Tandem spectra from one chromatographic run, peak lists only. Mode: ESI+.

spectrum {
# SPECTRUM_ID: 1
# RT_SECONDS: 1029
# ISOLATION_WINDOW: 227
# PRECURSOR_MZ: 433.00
(55.0546, 100)
(56.0579, 5)
(57.0702, 15)
(62.9820, 6)
(67.0545, 10)
(69.0701, 8)
(71.0857, 6)
(79.0591, 8)
(81.0773, 11)
(82.0727, 12)
(83.0568, 10)
(83.0932, 32)
(91.0595, 11)
(95.0900, 8)
(98.9877, 36)
(100.0792, 10)
(100.1156, 78)
(101.1179, 6)
(105.0713, 24)
(107.0505, 21)
(111.0442, 14)
(149.0600, 9)
(167.0705, 6)
(182.1543, 16)
(210.1491, 22)
(227.1757, 10)
(343.3071, 9)
(358.3686, 6)
}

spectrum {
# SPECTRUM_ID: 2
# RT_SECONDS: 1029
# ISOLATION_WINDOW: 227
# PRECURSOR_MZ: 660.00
(55.0546, 19)
(57.0339, 17)
(57.0702, 16)
(59.0495, 81)
(67.0545, 9)
(69.0701, 11)
(71.0857, 7)
(73.0285, 8)
(81.0774, 12)
(83.0932, 22)
(87.0501, 7)
(89.0659, 11)
(95.0900, 10)
(100.1156, 100)
(101.0622, 9)
(103.0779, 12)
(107.0505, 10)
(111.0443, 12)
(115.0756, 9)
(117.0912, 13)
(128.0708, 11)
(128.9537, 7)
(139.0868, 7)
(161.1174, 7)
(175.1332, 8)
(182.1543, 47)
(209.1652, 19)
(210.1492, 30)
}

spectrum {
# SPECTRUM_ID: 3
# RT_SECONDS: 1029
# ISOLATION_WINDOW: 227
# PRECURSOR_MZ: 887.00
(73.0286, 21)
(81.0774, 11)
(85.0717, 8)
(87.0502, 22)
(89.0660, 27)
(95.0900, 8)
(97.0683, 14)
(99.0840, 17)
(101.0623, 28)
(101.0986, 10)
(103.0779, 37)
(115.0756, 27)
(117.0913, 31)
(123.0919, 9)
(128.9538, 10)
(147.1019, 8)
(149.0713, 11)
(161.1175, 12)
(175.1333, 12)
(184.0738, 16)
(197.0602, 9)
(237.0797, 62)
(238.0801, 12)
(289.0864, 100)
(290.0898, 21)
(865.2448, 33)
(866.2481, 21)
(887.2262, 9)
}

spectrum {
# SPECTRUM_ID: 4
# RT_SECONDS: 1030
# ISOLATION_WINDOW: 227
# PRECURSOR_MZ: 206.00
(51.0234, 4)
(53.0390, 5)
(55.0546, 20)
(57.0702, 6)
(59.0495, 6)
(62.9820, 14)
(65.0388, 5)
(67.0545, 5)
(69.0700, 4)
(78.9992, 25)
(79.0591, 7)
(81.0774, 5)
(83.0931, 10)
(91.0596, 7)
(95.0536, 10)
(95.0900, 4)
(98.9877, 14)
(100.0792, 3)
(100.1156, 100)
(101.1179, 7)
(105.0461, 3)
(105.0713, 4)
(107.0505, 15)
(111.0207, 4)
(111.0442, 3)
(149.0236, 5)
(149.0600, 4)
(181.0862, 5)
}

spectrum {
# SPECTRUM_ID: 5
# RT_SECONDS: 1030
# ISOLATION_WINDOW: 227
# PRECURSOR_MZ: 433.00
(55.0546, 100)
(57.0702, 16)
(62.9820, 6)
(67.0545, 10)
(69.0701, 8)
(71.0857, 7)
(79.0592, 8)
(81.0774, 10)
(82.0727, 12)
(83.0568, 10)
(83.0932, 29)
(91.0596, 11)
(95.0900, 9)
(98.9877, 37)
(100.0792, 10)
(100.1156, 78)
(105.0713, 24)
(107.0505, 21)
(109.1013, 5)
(111.0443, 13)
(149.0600, 10)
(167.0705, 8)
(182.1543, 17)
(210.1491, 21)
(213.1782, 5)
(227.1757, 9)
(343.3071, 9)
(358.3687, 7)
}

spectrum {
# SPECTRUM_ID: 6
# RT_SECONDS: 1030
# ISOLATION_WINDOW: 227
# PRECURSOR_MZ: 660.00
(55.0546, 19)
(57.0339, 15)
(57.0702, 15)
(59.0495, 75)
(67.0545, 9)
(69.0701, 11)
(71.0857, 7)
(73.0285, 8)
(81.0774, 13)
(83.0932, 21)
(89.0659, 10)
(95.0900, 10)
(100.0793, 6)
(100.1156, 100)
(101.0622, 8)
(101.1179, 6)
(103.0779, 11)
(105.0713, 6)
(107.0505, 10)
(111.0443, 13)
(115.0756, 8)
(117.0912, 12)
(128.0708, 11)
(128.9537, 7)
(139.0868, 7)
(182.1543, 48)
(209.1652, 20)
(210.1492, 32)
}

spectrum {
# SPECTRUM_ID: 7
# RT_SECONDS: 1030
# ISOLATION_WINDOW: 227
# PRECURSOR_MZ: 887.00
(73.0286, 23)
(81.0774, 12)
(85.0717, 10)
(87.0502, 25)
(89.0659, 29)
(95.0900, 9)
(97.0683, 16)
(99.0840, 19)
(101.0622, 31)
(101.0986, 10)
(103.0779, 41)
(115.0756, 31)
(117.0912, 33)
(123.0919, 10)
(128.9538, 10)
(149.0713, 12)
(161.1175, 14)
(168.0573, 9)
(175.1333, 14)
(184.0737, 16)
(197.0602, 9)
(237.0797, 64)
(238.0801, 11)
(289.0863, 100)
(290.0898, 20)
(865.2444, 34)
(866.2479, 21)
(887.2260, 9)
}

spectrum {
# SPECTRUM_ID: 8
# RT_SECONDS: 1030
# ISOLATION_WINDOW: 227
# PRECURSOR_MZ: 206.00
(51.0234, 3)
(53.0390, 5)
(55.0546, 20)
(57.0703, 5)
(59.0495, 7)
(62.9820, 16)
(65.0388, 5)
(67.0545, 5)
(69.0701, 4)
(78.9992, 25)
(79.0591, 6)
(81.0774, 5)
(83.0932, 9)
(91.0596, 8)
(93.0743, 3)
(95.0536, 11)
(95.0900, 3)
(98.9877, 12)
(100.0793, 3)
(100.1156, 100)
(101.1179, 7)
(105.0461, 3)
(105.0713, 5)
(107.0505, 15)
(111.0207, 4)
(149.0236, 5)
(149.0599, 5)
(181.0862, 5)
}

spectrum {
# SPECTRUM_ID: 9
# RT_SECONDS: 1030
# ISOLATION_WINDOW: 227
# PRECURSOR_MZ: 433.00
(55.0546, 100)
(57.0702, 16)
(62.9820, 6)
(67.0544, 9)
(69.0701, 8)
(71.0857, 7)
(79.0591, 8)
(81.0774, 11)
(82.0727, 12)
(83.0568, 10)
(83.0932, 32)
(91.0595, 11)
(95.0900, 10)
(98.9877, 38)
(100.0792, 11)
(100.1156, 80)
(105.0713, 28)
(107.0505, 22)
(110.0603, 5)
(111.0442, 14)
(149.0599, 11)
(167.0706, 6)
(182.1543, 18)
(209.1650, 5)
(210.1491, 22)
(227.1756, 9)
(343.3070, 9)
(358.3684, 7)
}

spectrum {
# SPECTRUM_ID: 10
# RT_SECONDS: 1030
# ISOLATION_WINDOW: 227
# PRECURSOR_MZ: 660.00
(55.0546, 19)
(57.0338, 16)
(57.0702, 16)
(59.0495, 76)
(67.0544, 9)
(69.0701, 12)
(71.0857, 7)
(73.0285, 8)
(81.0774, 13)
(83.0932, 21)
(87.0501, 7)
(89.0659, 11)
(95.0900, 10)
(100.1156, 100)
(101.0622, 8)
(101.1179, 7)
(103.0779, 10)
(105.0713, 7)
(107.0505, 11)
(111.0442, 13)
(115.0755, 8)
(117.0912, 11)
(128.0708, 12)
(128.9537, 7)
(139.0868, 8)
(182.1542, 48)
(209.1651, 19)
(210.1491, 32)
}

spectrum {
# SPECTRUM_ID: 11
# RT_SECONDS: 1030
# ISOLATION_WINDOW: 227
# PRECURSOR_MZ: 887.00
(73.0286, 22)
(81.0774, 12)
(85.0717, 9)
(87.0502, 24)
(89.0659, 29)
(95.0900, 9)
(97.0683, 15)
(99.0840, 18)
(101.0622, 31)
(101.0986, 11)
(103.0779, 40)
(115.0756, 30)
(117.0912, 34)
(123.0919, 10)
(128.9538, 11)
(147.1019, 9)
(149.0713, 12)
(161.1175, 13)
(175.1333, 14)
(184.0737, 16)
(197.0602, 9)
(237.0797, 61)
(238.0800, 11)
(289.0864, 100)
(290.0898, 20)
(865.2446, 34)
(866.2480, 20)
(887.2262, 10)
}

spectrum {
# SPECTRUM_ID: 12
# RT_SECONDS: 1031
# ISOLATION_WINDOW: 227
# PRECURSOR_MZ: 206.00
(51.0234, 4)
(53.0390, 6)
(55.0546, 19)
(57.0702, 6)
(59.0495, 6)
(62.9820, 14)
(65.0388, 5)
(67.0545, 5)
(69.0701, 4)
(77.0410, 3)
(78.9992, 27)
(79.0592, 6)
(81.0773, 5)
(83.0932, 10)
(91.0595, 7)
(93.0742, 3)
(95.0536, 10)
(95.0900, 4)
(98.9877, 12)
(100.1156, 100)
(101.1179, 6)
(105.0461, 4)
(105.0713, 5)
(107.0505, 14)
(111.0207, 4)
(149.0236, 5)
(149.0600, 5)
(181.0862, 5)
}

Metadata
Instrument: Q Exactive HF-X
Study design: Nontarget LC-HRMS analysis of polar organic compounds in PM2.5 air samples collected in the Maldives. The run set includes field samples, blanks, a diluted standard reference material series and batch samples.
Method: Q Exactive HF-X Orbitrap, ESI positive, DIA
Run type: blank
Study: MCOH LC-Orbitrap HRMS ESI+ POC Dataset
Tags: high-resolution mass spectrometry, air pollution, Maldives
